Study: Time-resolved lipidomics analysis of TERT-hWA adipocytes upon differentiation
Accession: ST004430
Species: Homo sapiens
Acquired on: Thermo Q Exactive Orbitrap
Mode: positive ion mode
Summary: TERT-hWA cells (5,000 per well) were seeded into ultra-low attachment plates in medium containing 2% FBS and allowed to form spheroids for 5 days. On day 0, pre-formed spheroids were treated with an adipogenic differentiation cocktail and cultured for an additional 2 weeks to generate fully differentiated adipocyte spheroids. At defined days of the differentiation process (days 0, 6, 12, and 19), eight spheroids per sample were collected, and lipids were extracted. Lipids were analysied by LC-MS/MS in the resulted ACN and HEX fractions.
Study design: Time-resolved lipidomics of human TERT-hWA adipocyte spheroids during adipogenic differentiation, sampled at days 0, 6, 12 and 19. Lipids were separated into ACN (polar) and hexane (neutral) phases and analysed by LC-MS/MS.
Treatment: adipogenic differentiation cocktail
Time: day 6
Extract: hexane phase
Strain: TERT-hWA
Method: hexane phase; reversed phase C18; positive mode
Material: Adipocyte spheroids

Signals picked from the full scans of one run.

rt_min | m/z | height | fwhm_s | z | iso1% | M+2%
8.97 | 335.175 | 2.4e4 | 30 | - | - | -
8.97 | 368.265 | 2.1e4 | 22 | - | - | -
9.02 | 482.289 | 3.9e4 | 153 | - | - | -
9.02 | 362.217 | 2.4e4 | 30 | - | - | -
9.06 | 317.306 | 2.4e4 | 35 | - | - | -
9.06 | 285.131 | 2.4e4 | 14 | - | - | -
9.11 | 607.392 | 1.6e5 | 11 | - | - | -
9.11 | 624.419 | 1.4e5 | 11 | - | - | -
9.11 | 629.373 | 1.0e5 | 14 | - | - | -
9.11 | 604.401 | 8.9e4 | 11 | - | - | -
9.11 | 708.513 | 3.8e4 | 11 | - | - | -
9.11 | 257.100 | 2.9e4 | 129 | - | - | -
9.15 | 504.500 | 6.7e4 | 16 | - | - | -
9.15 | 346.347 | 4.5e4 | 16 | - | - | -
9.20 | 614.458 | 2.4e5 | 13 | 1 | 47 | -
9.20 | 631.497 | 2.0e5 | 13 | 1 | 44 | -
9.20 | 283.973 | 2.5e4 | 49 | - | - | -
9.24 | 713.458 | 1.1e5 | 38 | 1 | 50 | 110
9.24 | 302.233 | 2.9e4 | 41 | - | - | -
9.29 | 559.435 | 2.3e5 | 11 | - | - | -
9.29 | 554.479 | 1.4e5 | 11 | - | - | -
9.29 | 572.489 | 1.1e5 | 19 | - | - | -
9.29 | 565.387 | 5.5e4 | 13 | - | - | -
9.29 | 305.253 | 3.7e4 | 129 | - | - | -
9.29 | 352.103 | 3.2e4 | 124 | - | - | -
9.29 | 421.889 | 3.1e4 | 127 | - | - | -
9.29 | 702.538 | 3.0e4 | 113 | - | - | -
9.33 | 544.458 | 2.1e5 | 19 | 1 | 32 | -
9.33 | 610.409 | 1.9e5 | 11 | 1 | 43 | -
9.33 | 710.492 | 1.7e5 | 11 | - | - | -
9.33 | 672.500 | 1.7e5 | 11 | 1 | 60 | 18
9.33 | 602.422 | 1.2e5 | 11 | - | - | -
9.33 | 644.468 | 8.1e4 | 11 | - | - | -
9.33 | 578.374 | 6.1e4 | 13 | - | - | -
9.33 | 525.393 | 4.5e4 | 35 | - | - | -
9.33 | 276.217 | 3.8e4 | 185 | - | - | -
9.33 | 462.148 | 3.2e4 | 65 | - | - | -
9.33 | 348.348 | 2.8e4 | 70 | - | - | -
9.33 | 400.234 | 2.8e4 | 46 | - | - | -
9.33 | 326.269 | 2.5e4 | 84 | - | - | -
9.38 | 640.589 | 5.3e4 | 24 | - | - | -
9.38 | 503.410 | 5.1e4 | 32 | - | - | -
9.38 | 282.228 | 3.9e4 | 332 | - | - | -
9.38 | 303.290 | 3.0e4 | 140 | - | - | -
9.38 | 271.227 | 2.6e4 | 56 | - | - | -
9.38 | 528.772 | 2.5e4 | 16 | - | - | -
9.42 | 507.348 | 1.4e5 | 11 | - | - | -
9.42 | 728.267 | 5.8e4 | 11 | - | - | -
9.42 | 265.180 | 2.8e4 | 100 | - | - | -
9.42 | 317.886 | 2.6e4 | 65 | - | - | -
9.42 | 544.894 | 2.4e4 | 21 | - | - | -
9.47 | 255.059 | 2.3e5 | 191 | - | - | -
9.47 | 351.100 | 1.3e5 | 268 | - | - | -
9.47 | 581.397 | 8.0e4 | 11 | - | - | -
9.47 | 604.474 | 7.1e4 | 8 | - | - | -
9.47 | 425.216 | 6.0e4 | 300 | - | - | -
9.47 | 548.468 | 3.9e4 | 40 | - | - | -
9.47 | 399.179 | 3.7e4 | 137 | - | - | -
9.47 | 400.904 | 3.4e4 | 180 | - | - | -
9.51 | 563.822 | 4.4e4 | 319 | - | - | -
9.51 | 267.121 | 3.6e4 | 65 | - | - | -
9.51 | 280.097 | 2.7e4 | 73 | - | - | -
9.55 | 281.173 | 5.0e4 | 185 | - | - | -
9.60 | 261.110 | 5.1e4 | 295 | - | - | -
9.60 | 337.235 | 2.6e4 | 24 | - | - | -
9.60 | 964.786 | 2.5e4 | 16 | - | - | -
9.64 | 433.366 | 3.6e4 | 21 | - | - | -
9.64 | 294.264 | 2.7e4 | 51 | - | - | -
9.64 | 436.400 | 2.6e4 | 22 | - | - | -
9.69 | 336.129 | 6.0e4 | 295 | - | - | -
9.69 | 283.151 | 3.1e4 | 30 | - | - | -
9.69 | 307.857 | 2.7e4 | 35 | - | - | -
9.69 | 309.284 | 2.1e4 | 19 | - | - | -
9.73 | 383.332 | 5.2e4 | 16 | - | - | -
9.73 | 313.162 | 3.1e4 | 65 | - | - | -
9.73 | 313.236 | 3.0e4 | 35 | - | - | -
9.73 | 365.346 | 2.8e4 | 40 | - | - | -
9.78 | 539.408 | 1.8e5 | 35 | 1 | 41 | -
9.78 | 317.115 | 9.3e4 | 185 | - | - | -
9.78 | 271.033 | 7.5e4 | 164 | - | - | -
9.78 | 384.208 | 4.9e4 | 257 | - | - | -
9.78 | 286.202 | 3.0e4 | 182 | - | - | -
9.78 | 284.994 | 2.9e4 | 24 | - | - | -
9.82 | 525.301 | 1.0e5 | 14 | 1 | 48 | -
9.82 | 385.347 | 5.1e4 | 14 | - | - | -
9.82 | 269.075 | 3.3e4 | 30 | - | - | -
9.82 | 256.080 | 2.3e4 | 13 | - | - | -
9.82 | 293.210 | 2.1e4 | 19 | - | - | -
9.87 | 447.381 | 4.3e4 | 22 | - | - | -
9.87 | 442.426 | 3.1e4 | 14 | - | - | -
9.87 | 269.175 | 3.1e4 | 156 | - | - | -
9.87 | 283.176 | 2.8e4 | 59 | - | - | -
9.87 | 565.820 | 2.4e4 | 14 | - | - | -
9.91 | 562.484 | 1.5e5 | 40 | 1 | 42 | -
9.91 | 460.473 | 6.8e4 | 19 | - | - | -
9.91 | 359.241 | 6.0e4 | 86 | - | - | -
9.91 | 555.382 | 5.2e4 | 40 | - | - | -
9.91 | 274.165 | 2.9e4 | 97 | - | - | -
9.96 | 580.495 | 1.1e5 | 11 | - | - | -
9.96 | 360.363 | 7.6e4 | 24 | - | - | -
9.96 | 271.116 | 4.6e4 | 289 | - | - | -
9.96 | 329.230 | 3.1e4 | 35 | - | - | -
9.96 | 366.264 | 2.8e4 | 19 | - | - | -
9.96 | 319.285 | 2.7e4 | 56 | - | - | -
9.96 | 283.190 | 2.5e4 | 22 | - | - | -
10.00 | 517.426 | 2.0e5 | 35 | 1 | 32 | 29
10.00 | 692.482 | 1.2e5 | 13 | 1 | 41 | -
10.00 | 647.424 | 1.0e5 | 22 | 1 | 45 | -
10.00 | 664.450 | 7.4e4 | 11 | - | - | -
10.00 | 615.430 | 6.7e4 | 11 | - | - | -
10.00 | 709.826 | 4.8e4 | 223 | - | - | -
10.00 | 651.868 | 4.5e4 | 215 | - | - | -
10.00 | 335.222 | 4.3e4 | 311 | - | - | -
10.00 | 557.446 | 3.5e4 | 137 | - | - | -
10.00 | 385.236 | 3.1e4 | 140 | - | - | -
10.00 | 252.998 | 3.1e4 | 145 | - | - | -
10.00 | 360.851 | 2.3e4 | 19 | - | - | -
10.05 | 998.291 | 2.1e5 | 11 | 1 | 84 | 78
10.05 | 259.206 | 3.0e4 | 145 | - | - | -
10.05 | 280.249 | 2.4e4 | 43 | - | - | -
10.05 | 507.860 | 2.3e4 | 35 | - | - | -
10.05 | 271.153 | 2.3e4 | 30 | - | - | -
10.09 | 708.579 | 7.1e4 | 24 | - | - | -
10.09 | 269.210 | 6.5e4 | 338 | - | - | -
10.09 | 713.534 | 6.4e4 | 16 | - | - | -
10.09 | 479.394 | 3.6e4 | 67 | - | - | -
10.09 | 520.439 | 3.5e4 | 43 | - | - | -
10.09 | 391.108 | 2.7e4 | 116 | - | - | -
10.14 | 836.584 | 1.6e5 | 16 | 1 | 60 | 23
10.14 | 262.165 | 5.4e4 | 394 | - | - | -
10.14 | 348.991 | 3.8e4 | 167 | - | - | -
10.14 | 349.061 | 3.5e4 | 164 | - | - | -
10.14 | 719.855 | 3.3e4 | 119 | - | - | -
10.14 | 416.813 | 3.1e4 | 43 | - | - | -
10.14 | 281.165 | 2.9e4 | 119 | - | - | -
10.18 | 554.563 | 2.3e5 | 19 | 1 | 37 | -
10.18 | 531.487 | 1.9e5 | 16 | 1 | 34 | -
10.18 | 569.401 | 5.5e4 | 32 | - | - | -
10.18 | 567.892 | 3.1e4 | 62 | - | - | -
10.23 | 672.500 | 1.0e5 | 11 | - | - | -
10.27 | 514.484 | 5.8e4 | 35 | - | - | -
10.27 | 414.313 | 4.3e4 | 172 | - | - | -
10.27 | 542.515 | 4.3e4 | 35 | - | - | -
10.27 | 444.288 | 3.7e4 | 170 | - | - | -
10.27 | 338.342 | 3.1e4 | 75 | - | - | -
10.27 | 301.162 | 2.6e4 | 19 | - | - | -
10.32 | 337.253 | 1.7e5 | 11 | 1 | 32 | -
10.32 | 714.584 | 1.5e5 | 11 | - | - | -
10.32 | 686.552 | 1.3e5 | 11 | - | - | -
10.32 | 635.445 | 1.2e5 | 13 | - | - | -
10.32 | 392.307 | 1.2e5 | 11 | - | - | -
10.32 | 700.568 | 1.1e5 | 11 | - | - | -
10.32 | 589.389 | 9.6e4 | 11 | - | - | -
10.32 | 736.610 | 6.7e4 | 22 | 1 | 62 | -
10.32 | 644.496 | 5.8e4 | 113 | - | - | -
10.32 | 428.200 | 5.0e4 | 268 | - | - | -
10.32 | 269.136 | 4.3e4 | 281 | - | - | -
10.32 | 263.082 | 3.8e4 | 159 | - | - | -
10.32 | 631.810 | 3.6e4 | 199 | - | - | -
10.32 | 352.249 | 3.3e4 | 156 | - | - | -
10.32 | 334.223 | 3.0e4 | 59 | - | - | -
10.36 | 490.427 | 2.0e5 | 14 | 1 | 36 | -
10.36 | 518.458 | 1.0e5 | 19 | - | - | -
10.36 | 357.147 | 4.3e4 | 16 | - | - | -
10.36 | 340.931 | 4.0e4 | 289 | - | - | -
10.36 | 350.988 | 3.8e4 | 145 | - | - | -
10.36 | 429.262 | 3.8e4 | 178 | - | - | -
10.36 | 299.147 | 3.7e4 | 191 | - | - | -
10.41 | 834.221 | 1.8e5 | 13 | 1 | 79 | 63
10.41 | 520.474 | 1.3e5 | 13 | - | - | -
10.41 | 546.488 | 8.2e4 | 11 | - | - | -
10.41 | 773.515 | 8.1e4 | 11 | - | - | -
10.41 | 813.508 | 7.3e4 | 27 | 1 | 51 | -
10.41 | 524.505 | 7.2e4 | 11 | - | - | -
10.41 | 475.415 | 5.3e4 | 11 | - | - | -
10.41 | 548.506 | 5.1e4 | 38 | - | - | -
10.41 | 251.001 | 4.4e4 | 300 | - | - | -
10.41 | 651.441 | 4.2e4 | 16 | - | - | -
10.41 | 272.150 | 3.8e4 | 292 | - | - | -
10.41 | 380.280 | 3.7e4 | 167 | - | - | -
10.41 | 436.858 | 3.3e4 | 196 | - | - | -
10.41 | 282.228 | 2.6e4 | 43 | - | - | -
10.45 | 717.452 | 2.4e5 | 13 | 1 | 59 | -
10.45 | 590.515 | 1.0e5 | 11 | - | - | -
10.45 | 637.483 | 6.9e4 | 11 | - | - | -
10.45 | 528.500 | 6.6e4 | 19 | - | - | -
10.45 | 441.789 | 5.3e4 | 170 | - | - | -
10.45 | 363.930 | 4.9e4 | 300 | - | - | -
10.45 | 370.129 | 4.3e4 | 278 | - | - | -
10.45 | 762.821 | 3.7e4 | 113 | - | - | -
10.45 | 443.335 | 3.1e4 | 22 | - | - | -
10.50 | 383.205 | 2.2e5 | 314 | - | - | -
10.50 | 567.440 | 8.1e4 | 11 | - | - | -
10.50 | 311.257 | 8.0e4 | 43 | - | - | -
10.50 | 541.368 | 7.7e4 | 11 | - | - | -
10.50 | 533.454 | 6.7e4 | 22 | - | - | -
10.50 | 545.458 | 5.1e4 | 57 | - | - | -
10.50 | 318.191 | 4.2e4 | 178 | - | - | -
10.50 | 267.158 | 3.7e4 | 201 | - | - | -
10.54 | 585.449 | 2.5e5 | 8 | - | - | -
10.54 | 774.253 | 2.3e5 | 11 | - | - | -
10.54 | 604.382 | 1.9e5 | 11 | - | - | -
10.54 | 556.494 | 1.6e5 | 19 | - | - | -
10.54 | 896.799 | 5.2e4 | 92 | - | - | -
10.54 | 818.782 | 4.7e4 | 278 | - | - | -
10.54 | 359.859 | 4.3e4 | 367 | - | - | -
10.54 | 332.916 | 4.3e4 | 254 | - | - | -
10.59 | 748.457 | 1.0e5 | 13 | 1 | 75 | -
10.59 | 974.809 | 1.0e5 | 19 | - | - | -
10.59 | 579.380 | 8.8e4 | 19 | - | - | -
10.63 | 819.532 | 2.2e5 | 24 | 1 | 59 | -
10.63 | 796.564 | 1.5e5 | 19 | - | - | -
10.63 | 706.495 | 1.4e5 | 11 | - | - | -
10.63 | 572.488 | 8.3e4 | 22 | - | - | -
10.63 | 957.384 | 8.0e4 | 13 | - | - | -
10.68 | 551.304 | 2.3e5 | 19 | - | - | -
10.68 | 784.525 | 2.2e5 | 16 | 1 | 49 | -
10.68 | 743.392 | 2.2e5 | 13 | - | - | -
10.68 | 721.508 | 1.9e5 | 19 | - | - | -
10.68 | 796.528 | 1.7e5 | 13 | - | - | -
10.68 | 889.397 | 1.7e5 | 13 | - | - | -
10.68 | 707.494 | 1.5e5 | 13 | - | - | -
10.68 | 777.570 | 1.4e5 | 19 | - | - | -
10.68 | 511.473 | 8.3e4 | 22 | - | - | -
10.68 | 393.289 | 5.0e4 | 84 | - | - | -
10.68 | 615.488 | 4.6e4 | 129 | - | - | -
10.72 | 749.539 | 9.8e4 | 13 | - | - | -
10.72 | 253.216 | 5.0e4 | 137 | - | - | -
10.72 | 332.207 | 4.7e4 | 421 | - | - | -
10.76 | 1075.713 | 2.4e5 | 24 | 1 | 61 | -
10.76 | 835.524 | 9.5e4 | 19 | - | - | -
10.76 | 763.554 | 9.4e4 | 19 | - | - | -
10.76 | 368.872 | 6.6e4 | 116 | - | - | -
10.76 | 272.944 | 6.1e4 | 30 | - | - | -
10.76 | 258.170 | 5.2e4 | 191 | - | - | -
10.81 | 849.603 | 1.2e5 | 14 | 1 | 78 | -
10.81 | 963.589 | 7.5e4 | 22 | 1 | 79 | -
10.81 | 609.529 | 6.4e4 | 19 | - | - | -
10.81 | 316.212 | 4.3e4 | 132 | - | - | -
10.86 | 333.300 | 5.8e4 | 121 | - | - | -
10.86 | 377.327 | 4.8e4 | 250 | - | - | -
10.86 | 422.291 | 3.6e4 | 70 | - | - | -
10.90 | 566.479 | 1.1e5 | 16 | - | - | -
10.90 | 571.436 | 6.5e4 | 22 | - | - | -
10.90 | 594.511 | 6.1e4 | 19 | - | - | -
10.90 | 613.482 | 6.0e4 | 24 | - | - | -
10.90 | 499.905 | 4.6e4 | 124 | - | - | -
10.90 | 312.253 | 4.5e4 | 113 | - | - | -
10.90 | 497.425 | 3.9e4 | 121 | - | - | -
10.95 | 808.551 | 9.8e4 | 11 | - | - | -
10.95 | 604.791 | 5.4e4 | 126 | - | - | -
10.95 | 388.255 | 4.1e4 | 123 | - | - | -
10.95 | 429.844 | 3.6e4 | 67 | - | - | -
10.99 | 1072.309 | 1.6e5 | 14 | 1 | 98 | 90
10.99 | 533.456 | 7.6e4 | 16 | - | - | -
10.99 | 674.776 | 4.0e4 | 115 | - | - | -
10.99 | 626.217 | 3.4e4 | 62 | - | - | -
10.99 | 294.192 | 3.0e4 | 38 | - | - | -
11.04 | 550.218 | 2.3e5 | 16 | 1 | 54 | 29
11.04 | 352.234 | 3.7e4 | 49 | - | - | -
11.04 | 409.272 | 3.3e4 | 38 | - | - | -
11.04 | 482.288 | 3.0e4 | 35 | - | - | -
11.04 | 300.254 | 2.8e4 | 32 | - | - | -
11.04 | 338.342 | 2.5e4 | 24 | - | - | -
11.08 | 532.441 | 2.4e5 | 16 | - | - | -
11.08 | 560.472 | 1.6e5 | 13 | 1 | 34 | -
11.08 | 322.186 | 1.2e5 | 499 | - | - | -
11.08 | 553.370 | 7.8e4 | 11 | - | - | -
11.08 | 518.515 | 6.5e4 | 19 | - | - | -
11.08 | 606.788 | 4.9e4 | 116 | - | - | -
11.08 | 513.372 | 4.8e4 | 97 | - | - | -
11.08 | 576.557 | 4.7e4 | 24 | - | - | -
11.08 | 287.155 | 3.4e4 | 22 | - | - | -
11.08 | 260.194 | 3.2e4 | 46 | - | - | -
11.08 | 342.301 | 3.0e4 | 16 | - | - | -
11.13 | 576.477 | 5.3e4 | 11 | - | - | -
11.13 | 352.248 | 3.1e4 | 35 | - | - | -
11.17 | 567.439 | 1.1e5 | 16 | - | - | -
11.17 | 562.484 | 1.0e5 | 19 | - | - | -
11.17 | 900.579 | 8.9e4 | 11 | - | - | -
11.17 | 520.509 | 8.4e4 | 11 | - | - | -
11.17 | 590.516 | 7.2e4 | 13 | - | - | -
11.22 | 504.361 | 2.2e5 | 330 | - | - | -
11.22 | 378.358 | 5.4e4 | 285 | - | - | -
11.22 | 601.477 | 3.8e4 | 16 | - | - | -
11.22 | 380.280 | 3.5e4 | 32 | - | - | -
11.22 | 259.123 | 3.0e4 | 54 | - | - | -
11.22 | 553.198 | 2.7e4 | 13 | - | - | -
11.26 | 300.217 | 5.0e4 | 118 | - | - | -
11.26 | 373.140 | 3.5e4 | 73 | - | - | -
11.26 | 283.151 | 3.1e4 | 91 | - | - | -
11.31 | 722.516 | 1.2e5 | 11 | - | - | -
11.31 | 764.640 | 1.1e5 | 22 | 1 | 52 | -
11.31 | 507.860 | 3.0e4 | 27 | - | - | -
11.35 | 277.217 | 1.4e5 | 16 | - | - | -
11.35 | 715.550 | 1.1e5 | 27 | 1 | 56 | -
11.35 | 757.539 | 1.1e5 | 22 | 1 | 43 | -
11.35 | 710.593 | 1.0e5 | 27 | 1 | 40 | -
11.35 | 731.522 | 3.3e4 | 16 | - | - | -
11.35 | 326.342 | 2.9e4 | 27 | - | - | -
11.40 | 548.505 | 1.9e5 | 16 | 1 | 36 | -
11.40 | 541.403 | 1.7e5 | 13 | 1 | 39 | -
11.40 | 359.254 | 5.7e4 | 118 | - | - | -
11.40 | 801.623 | 4.3e4 | 16 | - | - | -
11.44 | 643.492 | 7.1e4 | 13 | - | - | -
11.44 | 644.496 | 6.0e4 | 124 | - | - | -
11.44 | 342.300 | 3.4e4 | 38 | - | - | -
11.44 | 269.075 | 3.1e4 | 46 | - | - | -
11.44 | 253.142 | 3.1e4 | 19 | - | - | -
11.44 | 544.893 | 2.7e4 | 30 | - | - | -
11.44 | 392.374 | 2.6e4 | 19 | - | - | -
11.49 | 569.455 | 8.0e4 | 13 | - | - | -
11.49 | 571.462 | 5.3e4 | 118 | - | - | -
11.49 | 567.419 | 3.6e4 | 19 | - | - | -
11.53 | 255.059 | 2.2e5 | 121 | - | - | -
11.53 | 908.240 | 1.4e5 | 14 | 1 | 83 | 82
11.53 | 546.489 | 7.6e4 | 38 | 1 | 39 | -
11.53 | 767.582 | 5.8e4 | 22 | - | - | -
11.53 | 517.462 | 5.4e4 | 11 | - | - | -
11.53 | 762.625 | 4.1e4 | 11 | - | - | -
11.53 | 328.248 | 3.3e4 | 22 | - | - | -
11.53 | 285.131 | 2.9e4 | 30 | - | - | -
11.58 | 639.497 | 1.8e5 | 14 | 1 | 45 | -
11.58 | 760.531 | 1.8e5 | 11 | 1 | 56 | -
11.58 | 662.573 | 1.4e5 | 11 | 1 | 43 | -
11.58 | 737.455 | 9.3e4 | 11 | - | - | -
11.58 | 655.471 | 7.6e4 | 11 | - | - | -
11.58 | 384.348 | 3.2e4 | 11 | - | - | -
11.58 | 416.813 | 2.6e4 | 19 | - | - | -
11.62 | 794.572 | 1.3e5 | 13 | - | - | -
11.67 | 799.528 | 1.6e5 | 11 | 1 | 59 | -
11.67 | 822.604 | 9.8e4 | 11 | - | - | -
11.67 | 848.273 | 9.4e4 | 11 | - | - | -
11.67 | 408.231 | 9.2e4 | 325 | - | - | -
11.67 | 849.274 | 8.8e4 | 11 | 1 | 78 | -
11.67 | 815.502 | 6.1e4 | 11 | - | - | -
11.67 | 439.872 | 3.9e4 | 124 | - | - | -
11.67 | 694.563 | 3.8e4 | 16 | - | - | -
11.67 | 280.838 | 3.3e4 | 59 | - | - | -
11.67 | 480.158 | 3.2e4 | 13 | - | - | -
11.67 | 294.264 | 3.1e4 | 19 | - | - | -
11.67 | 278.270 | 2.8e4 | 27 | - | - | -
11.71 | 1096.047 | 1.5e5 | 11 | 1 | 79 | -
11.71 | 596.610 | 1.1e5 | 16 | - | - | -
11.71 | 537.570 | 7.3e4 | 11 | - | - | -
11.71 | 671.487 | 6.6e4 | 13 | - | - | -
11.71 | 562.521 | 6.2e4 | 13 | - | - | -
11.71 | 666.533 | 5.3e4 | 16 | - | - | -
11.71 | 288.181 | 3.7e4 | 121 | - | - | -
11.71 | 335.175 | 3.7e4 | 54 | - | - | -
11.71 | 283.176 | 3.3e4 | 19 | - | - | -
11.76 | 568.579 | 1.9e5 | 16 | 1 | 37 | -
11.76 | 610.625 | 1.8e5 | 16 | 1 | 45 | -
11.76 | 672.778 | 4.7e4 | 118 | - | - | -
11.76 | 494.831 | 4.7e4 | 105 | - | - | -
11.76 | 272.259 | 4.6e4 | 126 | - | - | -
11.76 | 949.795 | 4.2e4 | 11 | - | - | -
11.76 | 572.848 | 3.6e4 | 19 | - | - | -
11.76 | 360.311 | 2.8e4 | 54 | - | - | -
11.80 | 665.512 | 9.1e4 | 19 | - | - | -
11.80 | 532.531 | 7.8e4 | 21 | - | - | -
11.80 | 675.519 | 5.9e4 | 11 | - | - | -
11.80 | 304.300 | 5.3e4 | 92 | - | - | -
11.80 | 702.537 | 4.4e4 | 83 | - | - | -
11.80 | 385.235 | 3.8e4 | 54 | - | - | -
11.80 | 455.314 | 3.7e4 | 59 | - | - | -
11.80 | 300.254 | 3.6e4 | 32 | - | - | -
11.80 | 404.301 | 3.2e4 | 43 | - | - | -
11.84 | 712.235 | 8.8e4 | 13 | - | - | -
11.84 | 270.978 | 3.7e4 | 116 | - | - | -
11.84 | 271.153 | 3.6e4 | 62 | - | - | -
11.84 | 326.342 | 3.1e4 | 19 | - | - | -
11.89 | 631.471 | 2.4e5 | 13 | 1 | 41 | -
11.89 | 638.572 | 1.1e5 | 13 | - | - | -
11.89 | 574.518 | 8.2e4 | 16 | - | - | -
11.89 | 728.604 | 4.8e4 | 16 | - | - | -
11.89 | 311.147 | 4.0e4 | 46 | - | - | -
11.89 | 303.290 | 3.1e4 | 27 | - | - | -
11.93 | 1147.329 | 1.2e5 | 8 | 1 | 97 | -
11.93 | 552.536 | 6.8e4 | 11 | - | - | -
11.93 | 329.230 | 3.9e4 | 54 | - | - | -
11.98 | 574.484 | 7.6e4 | 11 | - | - | -
11.98 | 742.436 | 5.3e4 | 13 | - | - | -
11.98 | 974.813 | 3.7e4 | 24 | - | - | -
11.98 | 370.356 | 3.7e4 | 11 | - | - | -
11.98 | 562.819 | 3.2e4 | 73 | - | - | -
12.02 | 474.489 | 6.2e4 | 19 | - | - | -
12.02 | 754.620 | 6.1e4 | 16 | - | - | -
12.02 | 400.903 | 4.3e4 | 121 | - | - | -
12.02 | 272.222 | 4.2e4 | 118 | - | - | -
12.02 | 276.217 | 4.1e4 | 118 | - | - | -
12.02 | 305.253 | 4.0e4 | 118 | - | - | -
12.02 | 278.269 | 3.5e4 | 40 | - | - | -
12.02 | 480.354 | 3.3e4 | 97 | - | - | -
12.02 | 373.070 | 3.0e4 | 30 | - | - | -
12.07 | 717.388 | 2.6e5 | 13 | 1 | 49 | -
12.07 | 715.473 | 1.7e5 | 13 | 1 | 61 | -
12.07 | 563.466 | 1.5e5 | 13 | - | - | -
12.07 | 760.531 | 6.2e4 | 11 | - | - | -
12.07 | 399.179 | 4.4e4 | 115 | - | - | -
